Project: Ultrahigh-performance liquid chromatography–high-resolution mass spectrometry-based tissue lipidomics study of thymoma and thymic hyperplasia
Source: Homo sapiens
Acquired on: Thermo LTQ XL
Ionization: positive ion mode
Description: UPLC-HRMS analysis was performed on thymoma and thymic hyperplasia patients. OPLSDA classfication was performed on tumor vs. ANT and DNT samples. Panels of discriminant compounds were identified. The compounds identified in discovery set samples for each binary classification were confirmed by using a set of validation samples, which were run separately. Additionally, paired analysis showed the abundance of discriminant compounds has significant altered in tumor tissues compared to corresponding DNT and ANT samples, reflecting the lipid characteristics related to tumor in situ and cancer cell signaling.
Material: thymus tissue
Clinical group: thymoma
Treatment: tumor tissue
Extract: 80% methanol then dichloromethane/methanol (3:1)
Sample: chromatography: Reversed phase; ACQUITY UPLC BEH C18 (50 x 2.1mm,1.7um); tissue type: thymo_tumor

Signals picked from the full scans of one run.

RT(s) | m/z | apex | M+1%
142 | 104.106 | 1.2e5 | -
142 | 118.086 | 9.4e4 | -
142 | 504.358 | 6.1e4 | 19
142 | 476.327 | 2.0e4 | 19
144 | 177.033 | 1.0e5 | -
147 | 167.012 | 1.9e4 | -
149 | 177.033 | 1.0e5 | -
149 | 728.585 | 1.5e4 | 35
150 | 590.452 | 1.9e4 | 28
151 | 132.101 | 8.8e4 | -
152 | 670.465 | 3.1e4 | 32
155 | 145.169 | 6.3e4 | -
155 | 245.233 | 2.1e4 | 11
157 | 104.106 | 1.1e5 | -
158 | 113.107 | 8.0e4 | -
158 | 115.122 | 6.1e4 | -
158 | 123.055 | 5.5e4 | -
160 | 118.086 | 9.7e4 | -
160 | 528.497 | 4.5e4 | 21
161 | 177.033 | 1.0e5 | -
161 | 324.216 | 2.6e4 | -
162 | 240.268 | 1.4e5 | 11
162 | 241.252 | 7.3e4 | 10
162 | 111.091 | 6.0e4 | -
162 | 250.956 | 4.2e4 | -
162 | 640.533 | 1.4e4 | 30
163 | 283.299 | 7.7e4 | 11
163 | 516.424 | 7.2e4 | 25
163 | 488.392 | 1.4e4 | 26
165 | 113.107 | 8.4e4 | -
166 | 174.160 | 8.1e4 | -
166 | 309.314 | 1.7e4 | 16
167 | 118.086 | 8.5e4 | -
167 | 436.341 | 3.3e4 | 16
167 | 266.284 | 3.1e4 | -
167 | 186.043 | 1.4e4 | -
168 | 132.101 | 1.0e5 | -
168 | 142.026 | 4.3e4 | -
168 | 429.404 | 2.8e4 | 20
168 | 596.507 | 1.5e4 | -
171 | 475.356 | 1.9e4 | 25
174 | 360.322 | 2.6e4 | 16
176 | 623.643 | 5.0e4 | 29
177 | 383.399 | 7.3e4 | 18
177 | 329.352 | 1.5e4 | 13
178 | 304.299 | 2.2e4 | 18
182 | 560.501 | 1.7e4 | 39
183 | 104.106 | 6.6e4 | -
185 | 113.107 | 7.8e4 | -
185 | 115.122 | 6.3e4 | -
187 | 174.160 | 7.5e4 | -
187 | 111.091 | 6.3e4 | -
189 | 115.122 | 6.0e4 | -
191 | 111.091 | 6.4e4 | -
192 | 104.070 | 2.7e4 | -
192 | 195.122 | 1.6e4 | -
195 | 510.485 | 1.4e4 | 27
196 | 113.107 | 8.7e4 | -
196 | 104.106 | 6.5e4 | -
199 | 118.086 | 9.5e4 | -
199 | 698.497 | 4.4e4 | 35
199 | 117.138 | 3.5e4 | -
199 | 116.143 | 3.3e4 | -
199 | 143.154 | 1.6e4 | -
200 | 184.073 | 1.4e5 | -
200 | 536.502 | 1.0e5 | 26
200 | 132.101 | 9.5e4 | -
200 | 174.160 | 8.2e4 | -
200 | 324.216 | 2.9e4 | -
200 | 110.059 | 1.7e4 | -
202 | 177.033 | 1.1e5 | -
204 | 145.169 | 6.6e4 | -
204 | 516.424 | 3.4e4 | 16
205 | 123.055 | 5.2e4 | -
206 | 118.086 | 9.7e4 | -
206 | 113.107 | 8.9e4 | -
206 | 130.158 | 2.6e4 | -
207 | 125.107 | 2.4e4 | -
208 | 460.267 | 1.5e4 | -
209 | 177.033 | 1.1e5 | 3
209 | 144.101 | 1.7e4 | -
214 | 184.073 | 1.2e5 | -
214 | 104.106 | 5.6e4 | -
214 | 100.111 | 2.3e4 | -
214 | 116.106 | 1.8e4 | -
215 | 111.091 | 5.9e4 | -
216 | 184.073 | 1.2e5 | -
217 | 118.086 | 9.2e4 | -
220 | 250.955 | 4.6e4 | -
221 | 174.160 | 7.7e4 | -
221 | 113.107 | 7.5e4 | -
223 | 240.268 | 2.3e4 | 11
224 | 184.073 | 1.1e5 | -
225 | 177.033 | 1.1e5 | -
225 | 556.528 | 9.6e4 | 25
225 | 174.160 | 8.8e4 | -
225 | 145.169 | 7.2e4 | -
225 | 115.122 | 6.7e4 | 5
225 | 111.091 | 6.5e4 | -
225 | 592.468 | 4.0e4 | 28
